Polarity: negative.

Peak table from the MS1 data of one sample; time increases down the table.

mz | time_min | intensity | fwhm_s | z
861.623 | 16.72 | 3.2e1 | 4 | -
940.668 | 16.72 | 2.7e1 | 5 | -
249.145 | 16.72 | 1.4e1 | 4 | -
831.595 | 16.73 | 4.7e1 | 4 | -
944.704 | 16.73 | 4.3e1 | 11 | -
136.991 | 16.73 | 3.5e1 | 4 | -
1002.596 | 16.73 | 2.0e1 | 5 | -
521.359 | 16.73 | 1.9e1 | 5 | -
921.643 | 16.73 | 5.6e1 | 10 | -
437.337 | 16.73 | 4.8e1 | 9 | -
911.659 | 16.73 | 4.3e1 | 5 | -
468.333 | 16.73 | 3.9e1 | 4 | -
797.590 | 16.73 | 2.9e1 | 8 | -
835.617 | 16.73 | 2.2e1 | 3 | -
839.615 | 16.73 | 1.7e1 | 6 | -
423.328 | 16.74 | 5.9e1 | 6 | -
695.521 | 16.74 | 5.0e1 | 6 | -
795.611 | 16.74 | 4.4e1 | 4 | -
844.619 | 16.74 | 2.8e1 | 6 | -
1000.603 | 16.74 | 2.5e1 | 5 | -
767.631 | 16.75 | 4.3e1 | 4 | -
957.686 | 16.75 | 3.8e1 | 5 | -
628.449 | 16.75 | 2.7e1 | 6 | -
361.270 | 16.75 | 2.1e1 | 3 | -
409.267 | 16.75 | 1.8e1 | 8 | -
668.514 | 16.75 | 1.5e1 | 4 | -
841.590 | 16.75 | 1.4e1 | 5 | -
816.596 | 16.76 | 6.5e1 | 4 | -
1022.727 | 16.76 | 6.1e1 | 16 | -
936.661 | 16.76 | 4.6e1 | 7 | -
939.682 | 16.76 | 4.0e1 | 8 | -
523.344 | 16.76 | 3.9e1 | 3 | -
796.590 | 16.76 | 3.0e1 | 3 | -
963.666 | 16.76 | 2.9e1 | 5 | -
221.844 | 16.76 | 2.6e1 | 5 | -
293.179 | 16.76 | 2.4e1 | 11 | -
541.423 | 16.77 | 5.3e1 | 6 | -
1036.730 | 16.77 | 4.5e1 | 8 | 1
485.285 | 16.77 | 4.5e1 | 19 | -
614.457 | 16.77 | 3.4e1 | 4 | -
848.614 | 16.77 | 2.9e1 | 4 | -
1110.739 | 16.77 | 2.9e1 | 4 | -
1077.774 | 16.77 | 2.0e1 | 11 | -
817.597 | 16.78 | 5.5e1 | 4 | -
773.590 | 16.78 | 3.9e1 | 7 | -
920.697 | 16.78 | 3.5e1 | 4 | -
468.326 | 16.78 | 3.2e1 | 3 | -
953.666 | 16.78 | 3.2e1 | 3 | -
975.651 | 16.78 | 2.6e1 | 4 | -
800.591 | 16.78 | 1.7e1 | 4 | -
898.669 | 16.79 | 4.0e1 | 7 | -
801.601 | 16.79 | 3.9e1 | 11 | -
612.428 | 16.79 | 3.5e1 | 4 | -
1049.724 | 16.79 | 3.2e1 | 3 | -
989.671 | 16.79 | 2.3e1 | 3 | -
481.333 | 16.79 | 6.4e1 | 8 | -
921.657 | 16.79 | 6.4e1 | 6 | -
947.674 | 16.79 | 3.7e1 | 4 | -
245.155 | 16.79 | 2.2e1 | 7 | -
1110.766 | 16.80 | 3.4e1 | 8 | -
909.644 | 16.80 | 3.3e1 | 4 | -
869.660 | 16.80 | 1.9e1 | 5 | -
892.662 | 16.80 | 1.7e1 | 3 | -
907.653 | 16.81 | 4.1e1 | 6 | -
406.272 | 16.81 | 3.5e1 | 14 | -
861.615 | 16.82 | 3.9e1 | 3 | -
687.514 | 16.82 | 3.7e1 | 8 | -
349.239 | 16.83 | 4.3e1 | 4 | -
1036.743 | 16.83 | 4.3e1 | 5 | -
763.576 | 16.83 | 3.6e1 | 5 | -
783.599 | 16.83 | 2.8e1 | 4 | -
897.663 | 16.84 | 6.4e1 | 5 | -
898.677 | 16.84 | 5.3e1 | 4 | -
961.674 | 16.84 | 3.7e1 | 14 | -
949.672 | 16.84 | 3.6e1 | 12 | 1
1061.750 | 16.84 | 2.4e1 | 5 | -
824.616 | 16.84 | 1.8e1 | 4 | -
711.526 | 16.84 | 5.9e1 | 5 | -
509.345 | 16.84 | 4.8e1 | 4 | -
847.634 | 16.84 | 4.6e1 | 14 | -
780.626 | 16.84 | 4.1e1 | 11 | -
753.570 | 16.84 | 3.6e1 | 6 | -
979.682 | 16.84 | 2.9e1 | 3 | -
828.608 | 16.84 | 2.3e1 | 3 | -
945.686 | 16.85 | 6.2e1 | 5 | -
817.590 | 16.85 | 6.0e1 | 4 | -
816.593 | 16.85 | 5.5e1 | 2 | -
1109.771 | 16.85 | 4.4e1 | 14 | -
1063.751 | 16.85 | 3.8e1 | 7 | -
449.339 | 16.85 | 3.8e1 | 6 | -
793.618 | 16.85 | 3.5e1 | 11 | -
561.462 | 16.85 | 2.4e1 | 6 | -
717.583 | 16.85 | 2.2e1 | 4 | -
1101.770 | 16.85 | 1.8e1 | 6 | -
613.448 | 16.86 | 6.3e1 | 12 | -
957.669 | 16.86 | 5.8e1 | 5 | -
944.684 | 16.86 | 4.4e1 | 6 | -
468.334 | 16.86 | 3.8e1 | 6 | -
797.593 | 16.86 | 3.5e1 | 5 | -
568.434 | 16.86 | 3.2e1 | 4 | -
696.537 | 16.86 | 2.7e1 | 4 | -
647.472 | 16.86 | 2.3e1 | 5 | -
861.635 | 16.87 | 4.9e1 | 4 | -
796.598 | 16.87 | 3.9e1 | 8 | -
843.622 | 16.87 | 3.5e1 | 6 | -
799.589 | 16.87 | 3.2e1 | 7 | -
687.541 | 16.87 | 3.2e1 | 3 | -
992.678 | 16.87 | 3.1e1 | 5 | -
325.185 | 16.87 | 3.0e1 | 4 | -
1033.727 | 16.87 | 2.0e1 | 4 | -
1100.792 | 16.87 | 1.9e1 | 4 | -
883.665 | 16.88 | 3.8e1 | 4 | -
453.332 | 16.88 | 3.6e1 | 9 | -
962.677 | 16.88 | 2.9e1 | 4 | 1
999.612 | 16.88 | 2.9e1 | 5 | -
958.707 | 16.88 | 2.8e1 | 6 | -
911.662 | 16.89 | 5.4e1 | 6 | -
801.580 | 16.89 | 4.6e1 | 6 | -
839.646 | 16.89 | 2.1e1 | 4 | -
482.357 | 16.90 | 4.7e1 | 4 | -
797.607 | 16.90 | 3.5e1 | 9 | -
339.205 | 16.90 | 2.0e1 | 7 | -
117.924 | 16.90 | 4.3e1 | 12 | -
656.501 | 16.90 | 4.1e1 | 8 | -
862.634 | 16.90 | 2.7e1 | 4 | -
848.609 | 16.90 | 2.4e1 | 4 | -
395.262 | 16.90 | 2.3e1 | 6 | -
805.600 | 16.91 | 5.7e1 | 5 | -
937.659 | 16.91 | 5.6e1 | 13 | -
795.614 | 16.91 | 5.2e1 | 5 | -
959.681 | 16.91 | 4.9e1 | 17 | -
349.240 | 16.91 | 3.9e1 | 6 | -
818.614 | 16.91 | 2.5e1 | 4 | -
293.184 | 16.91 | 1.9e1 | 5 | -
832.600 | 16.92 | 6.3e1 | 9 | -
1036.727 | 16.92 | 4.2e1 | 3 | -
1009.703 | 16.92 | 3.0e1 | 4 | -
1035.738 | 16.93 | 5.9e1 | 14 | -
951.667 | 16.93 | 5.0e1 | 6 | -
1008.721 | 16.93 | 4.3e1 | 6 | -
841.623 | 16.93 | 2.0e1 | 4 | -
725.525 | 16.94 | 5.6e1 | 3 | 1
944.686 | 16.94 | 4.7e1 | 4 | -
803.571 | 16.94 | 4.3e1 | 6 | -
713.178 | 16.94 | 2.8e1 | 3 | -
1001.653 | 16.94 | 2.6e1 | 4 | -
1078.759 | 16.94 | 2.1e1 | 7 | 1
774.572 | 16.94 | 2.0e1 | 5 | -
561.427 | 16.94 | 1.9e1 | 5 | -
423.329 | 16.94 | 1.9e1 | 2 | -
711.503 | 16.95 | 5.5e1 | 4 | -
806.617 | 16.95 | 2.8e1 | 5 | -
807.622 | 16.95 | 2.6e1 | 7 | -
760.591 | 16.95 | 1.6e1 | 4 | -
714.500 | 16.95 | 4.7e1 | 2 | -
1110.779 | 16.95 | 3.4e1 | 9 | -
816.605 | 16.95 | 3.1e1 | 4 | -
777.579 | 16.95 | 2.9e1 | 6 | -
682.516 | 16.95 | 2.6e1 | 4 | -
483.341 | 16.95 | 2.4e1 | 7 | -
1047.691 | 16.95 | 2.3e1 | 5 | -
769.614 | 16.95 | 1.7e1 | 3 | -
939.679 | 16.96 | 5.5e1 | 10 | -
767.617 | 16.96 | 5.1e1 | 4 | -
751.532 | 16.96 | 1.7e1 | 3 | -
1049.757 | 16.97 | 4.7e1 | 7 | -
920.681 | 16.97 | 4.4e1 | 3 | -
117.924 | 16.97 | 4.4e1 | 3 | -
781.448 | 16.97 | 3.3e1 | 3 | -
178.839 | 16.97 | 1.6e1 | 3 | -
721.505 | 16.98 | 3.7e1 | 4 | -
961.693 | 16.99 | 3.7e1 | 5 | -
911.649 | 16.99 | 3.4e1 | 5 | -
934.684 | 17.00 | 4.8e1 | 11 | -
809.613 | 17.00 | 2.6e1 | 6 | -
942.697 | 17.00 | 2.2e1 | 4 | -
614.448 | 17.00 | 1.9e1 | 7 | -
946.688 | 17.01 | 5.5e1 | 7 | -
759.592 | 17.01 | 3.5e1 | 5 | -
938.674 | 17.01 | 3.4e1 | 8 | -
992.735 | 17.01 | 2.5e1 | 8 | -
655.507 | 17.01 | 5.7e1 | 5 | -
910.659 | 17.01 | 3.3e1 | 4 | -
879.660 | 17.01 | 3.1e1 | 5 | -
1100.768 | 17.01 | 2.6e1 | 6 | -
908.616 | 17.01 | 2.4e1 | 4 | -
690.509 | 17.01 | 1.8e1 | 4 | -
627.455 | 17.02 | 5.6e1 | 3 | -
898.652 | 17.02 | 4.3e1 | 7 | -
755.569 | 17.02 | 4.1e1 | 6 | -
1051.754 | 17.02 | 3.6e1 | 14 | -
574.438 | 17.03 | 5.7e1 | 7 | -
801.569 | 17.03 | 4.1e1 | 5 | -
783.609 | 17.03 | 3.9e1 | 4 | -
507.353 | 17.03 | 2.0e1 | 3 | -
123.902 | 17.03 | 1.7e1 | 4 | -
847.615 | 17.04 | 5.0e1 | 5 | -
832.622 | 17.04 | 4.9e1 | 7 | -
843.611 | 17.04 | 4.5e1 | 12 | -
1017.669 | 17.04 | 2.0e1 | 4 | -
767.631 | 17.05 | 4.9e1 | 7 | -
789.559 | 17.05 | 4.7e1 | 6 | -
884.642 | 17.05 | 3.6e1 | 8 | -
796.593 | 17.05 | 3.5e1 | 4 | -
864.632 | 17.05 | 3.3e1 | 6 | -
702.516 | 17.05 | 3.2e1 | 8 | -
818.597 | 17.05 | 3.1e1 | 8 | -
762.603 | 17.05 | 2.9e1 | 9 | -
1038.718 | 17.05 | 2.7e1 | 5 | -
729.514 | 17.05 | 2.7e1 | 9 | -
1025.738 | 17.05 | 2.4e1 | 3 | -
1004.659 | 17.05 | 2.3e1 | 5 | -
795.601 | 17.06 | 6.1e1 | 13 | -
928.676 | 17.06 | 5.5e1 | 11 | -
805.602 | 17.06 | 5.1e1 | 4 | -
1003.678 | 17.06 | 3.1e1 | 5 | -
995.713 | 17.06 | 4.8e1 | 7 | -
938.660 | 17.06 | 4.6e1 | 3 | -
912.652 | 17.06 | 3.7e1 | 5 | -
628.454 | 17.06 | 3.5e1 | 5 | -
975.674 | 17.06 | 3.3e1 | 7 | -
940.698 | 17.06 | 3.1e1 | 5 | -
673.519 | 17.06 | 2.7e1 | 5 | -
1111.776 | 17.06 | 2.3e1 | 4 | -
924.657 | 17.07 | 5.9e1 | 17 | -
941.685 | 17.07 | 4.9e1 | 10 | -
164.839 | 17.07 | 3.5e1 | 8 | -
893.631 | 17.07 | 3.4e1 | 8 | -
823.606 | 17.07 | 3.0e1 | 4 | -
774.602 | 17.07 | 2.9e1 | 6 | -
1033.710 | 17.07 | 2.8e1 | 5 | -
910.672 | 17.07 | 2.7e1 | 8 | -
816.628 | 17.07 | 2.6e1 | 5 | -
911.670 | 17.08 | 5.0e1 | 8 | -
485.300 | 17.09 | 4.8e1 | 4 | -
830.616 | 17.09 | 3.6e1 | 6 | -
659.489 | 17.09 | 2.7e1 | 3 | -
921.644 | 17.10 | 6.5e1 | 10 | -
753.609 | 17.10 | 5.2e1 | 5 | -
725.524 | 17.10 | 4.8e1 | 5 | -
995.733 | 17.10 | 4.7e1 | 10 | -
898.676 | 17.10 | 4.7e1 | 6 | -
960.684 | 17.10 | 3.6e1 | 14 | -
942.676 | 17.10 | 3.1e1 | 7 | -
1180.836 | 17.10 | 3.0e1 | 6 | -
144.923 | 17.11 | 5.2e1 | 20 | -
991.708 | 17.11 | 4.7e1 | 3 | -
977.698 | 17.11 | 4.1e1 | 10 | -
643.434 | 17.11 | 2.1e1 | 6 | -
672.498 | 17.12 | 3.5e1 | 8 | -
1079.772 | 17.12 | 3.2e1 | 6 | -
1052.757 | 17.12 | 2.2e1 | 6 | -
793.623 | 17.12 | 3.7e1 | 8 | -
709.553 | 17.12 | 3.3e1 | 4 | -
293.181 | 17.12 | 2.8e1 | 2 | -
928.677 | 17.13 | 4.8e1 | 4 | -
406.271 | 17.13 | 3.8e1 | 11 | -
199.849 | 17.13 | 3.3e1 | 7 | -
509.340 | 17.13 | 2.9e1 | 5 | -
713.177 | 17.13 | 2.4e1 | 8 | -
339.199 | 17.13 | 1.9e1 | 6 | -
585.384 | 17.14 | 5.1e1 | 6 | -
951.666 | 17.14 | 3.5e1 | 12 | -
611.449 | 17.14 | 3.3e1 | 3 | -
938.692 | 17.14 | 3.3e1 | 4 | -
857.631 | 17.14 | 2.4e1 | 3 | -
578.450 | 17.14 | 2.2e1 | 3 | -
657.429 | 17.14 | 2.1e1 | 4 | -
539.301 | 17.14 | 1.8e1 | 4 | -
848.628 | 17.15 | 4.4e1 | 4 | -
719.542 | 17.15 | 3.5e1 | 5 | -
907.655 | 17.15 | 3.0e1 | 4 | -
906.660 | 17.15 | 2.7e1 | 4 | -
489.389 | 17.15 | 2.6e1 | 5 | -
963.675 | 17.15 | 2.4e1 | 3 | -
1034.725 | 17.15 | 2.0e1 | 5 | -
735.547 | 17.16 | 6.0e1 | 8 | -
1036.735 | 17.16 | 5.4e1 | 10 | -
753.582 | 17.16 | 5.4e1 | 7 | -
817.586 | 17.16 | 4.8e1 | 4 | -
934.666 | 17.16 | 4.0e1 | 3 | -
1063.741 | 17.16 | 3.8e1 | 4 | -
745.588 | 17.16 | 3.3e1 | 6 | -
577.451 | 17.17 | 4.7e1 | 8 | -
803.553 | 17.17 | 3.6e1 | 5 | -
1181.841 | 17.17 | 2.7e1 | 6 | -
484.344 | 17.17 | 1.6e1 | 6 | -
1006.704 | 17.17 | 6.0e1 | 15 | -
686.516 | 17.17 | 5.2e1 | 11 | -
805.598 | 17.17 | 5.2e1 | 5 | -
948.657 | 17.17 | 3.3e1 | 4 | -
1000.589 | 17.17 | 2.4e1 | 5 | -
1015.600 | 17.17 | 1.9e1 | 3 | -
832.607 | 17.18 | 6.1e1 | 8 | -
768.635 | 17.18 | 4.3e1 | 8 | -
1037.742 | 17.18 | 4.3e1 | 4 | -
1179.842 | 17.19 | 6.5e1 | 10 | 1
883.660 | 17.19 | 6.1e1 | 11 | -
884.647 | 17.19 | 5.2e1 | 5 | -
936.680 | 17.19 | 3.1e1 | 5 | -
941.703 | 17.20 | 5.1e1 | 8 | -
113.927 | 17.20 | 5.0e1 | 31 | -
999.609 | 17.20 | 4.6e1 | 4 | -
164.836 | 17.20 | 4.1e1 | 11 | -
783.611 | 17.20 | 3.8e1 | 3 | -
816.605 | 17.20 | 3.1e1 | 4 | -
170.835 | 17.20 | 2.9e1 | 12 | -
702.533 | 17.20 | 2.7e1 | 4 | -
1016.682 | 17.20 | 1.5e1 | 5 | -
774.597 | 17.21 | 4.4e1 | 10 | -
712.514 | 17.21 | 3.3e1 | 6 | -
714.519 | 17.22 | 5.1e1 | 17 | -
965.678 | 17.22 | 3.2e1 | 7 | -
990.667 | 17.22 | 2.4e1 | 8 | -
925.234 | 17.22 | 1.8e1 | 5 | -
795.602 | 17.23 | 6.4e1 | 4 | -
1063.762 | 17.23 | 4.0e1 | 7 | -
736.568 | 17.23 | 2.7e1 | 3 | -
725.544 | 17.23 | 5.9e1 | 8 | -
721.532 | 17.23 | 4.2e1 | 6 | -
934.666 | 17.23 | 4.1e1 | 4 | -
804.571 | 17.23 | 3.0e1 | 6 | -
954.660 | 17.23 | 2.6e1 | 4 | -
1121.808 | 17.23 | 2.0e1 | 4 | -
437.343 | 17.24 | 6.3e1 | 5 | -
715.501 | 17.24 | 4.9e1 | 4 | -
832.597 | 17.24 | 4.3e1 | 6 | -
719.539 | 17.24 | 3.9e1 | 4 | -
1079.759 | 17.24 | 3.8e1 | 7 | -
1063.783 | 17.24 | 2.7e1 | 7 | -
797.584 | 17.25 | 5.1e1 | 5 | -
1023.730 | 17.25 | 5.0e1 | 18 | -
949.677 | 17.25 | 4.3e1 | 5 | 1
628.450 | 17.25 | 3.4e1 | 9 | -
961.648 | 17.25 | 3.2e1 | 6 | -
589.531 | 17.25 | 1.8e1 | 4 | -
701.505 | 17.26 | 6.3e1 | 7 | -
711.507 | 17.26 | 5.3e1 | 4 | -
132.902 | 17.26 | 4.6e1 | 14 | -
849.617 | 17.26 | 3.2e1 | 3 | -
973.657 | 17.26 | 2.9e1 | 3 | -
897.653 | 17.27 | 5.7e1 | 16 | -
860.622 | 17.27 | 5.0e1 | 5 | -
1000.598 | 17.27 | 2.9e1 | 3 | -
199.850 | 17.27 | 2.9e1 | 8 | -
664.529 | 17.27 | 1.9e1 | 5 | -
944.670 | 17.28 | 5.8e1 | 4 | -
884.666 | 17.28 | 4.2e1 | 7 | -
942.694 | 17.28 | 3.8e1 | 5 | -
972.690 | 17.28 | 3.0e1 | 5 | -
599.386 | 17.28 | 2.7e1 | 3 | -
137.891 | 17.28 | 2.6e1 | 20 | -
1052.752 | 17.28 | 2.5e1 | 5 | -
828.600 | 17.28 | 2.1e1 | 7 | -
603.554 | 17.28 | 1.9e1 | 7 | -
200.857 | 17.28 | 5.4e1 | 5 | -
922.648 | 17.28 | 4.7e1 | 9 | -
788.572 | 17.28 | 4.1e1 | 6 | -
1009.729 | 17.28 | 3.6e1 | 5 | -
927.669 | 17.29 | 6.3e1 | 16 | -
883.648 | 17.29 | 5.6e1 | 10 | -
783.616 | 17.29 | 5.2e1 | 5 | -
805.609 | 17.29 | 4.7e1 | 7 | -
1049.750 | 17.29 | 4.6e1 | 5 | -
833.633 | 17.29 | 3.9e1 | 6 | -
571.393 | 17.30 | 3.5e1 | 3 | -
1034.728 | 17.30 | 1.9e1 | 5 | -
905.679 | 17.31 | 6.2e1 | 3 | -
727.494 | 17.31 | 5.8e1 | 5 | -
958.675 | 17.31 | 4.3e1 | 9 | -
759.611 | 17.31 | 3.1e1 | 4 | -
615.445 | 17.31 | 3.0e1 | 5 | -
881.654 | 17.31 | 2.7e1 | 3 | -
293.176 | 17.31 | 2.5e1 | 9 | -
796.608 | 17.32 | 4.6e1 | 7 | -
672.536 | 17.32 | 3.3e1 | 6 | -
820.570 | 17.32 | 3.2e1 | 4 | -
543.449 | 17.33 | 1.9e1 | 4 | -
923.662 | 17.34 | 6.5e1 | 11 | -
815.626 | 17.34 | 3.6e1 | 4 | 1
882.616 | 17.34 | 3.0e1 | 4 | -
848.641 | 17.34 | 4.1e1 | 3 | -
999.597 | 17.34 | 4.1e1 | 5 | -
941.690 | 17.35 | 4.7e1 | 10 | -
798.605 | 17.35 | 4.3e1 | 8 | -
164.835 | 17.35 | 3.7e1 | 14 | -
483.345 | 17.35 | 3.2e1 | 4 | -
726.534 | 17.35 | 2.6e1 | 6 | -
860.627 | 17.36 | 4.8e1 | 6 | -
972.709 | 17.36 | 1.9e1 | 4 | -
898.674 | 17.37 | 4.4e1 | 7 | -
951.683 | 17.37 | 3.7e1 | 4 | -
807.605 | 17.37 | 3.4e1 | 8 | -
777.597 | 17.37 | 3.3e1 | 5 | -
713.182 | 17.37 | 2.7e1 | 9 | -
946.675 | 17.38 | 4.9e1 | 10 | -
807.629 | 17.38 | 4.0e1 | 10 | -
1036.748 | 17.38 | 3.7e1 | 3 | 1
839.634 | 17.38 | 3.5e1 | 4 | -
898.656 | 17.38 | 3.4e1 | 10 | -
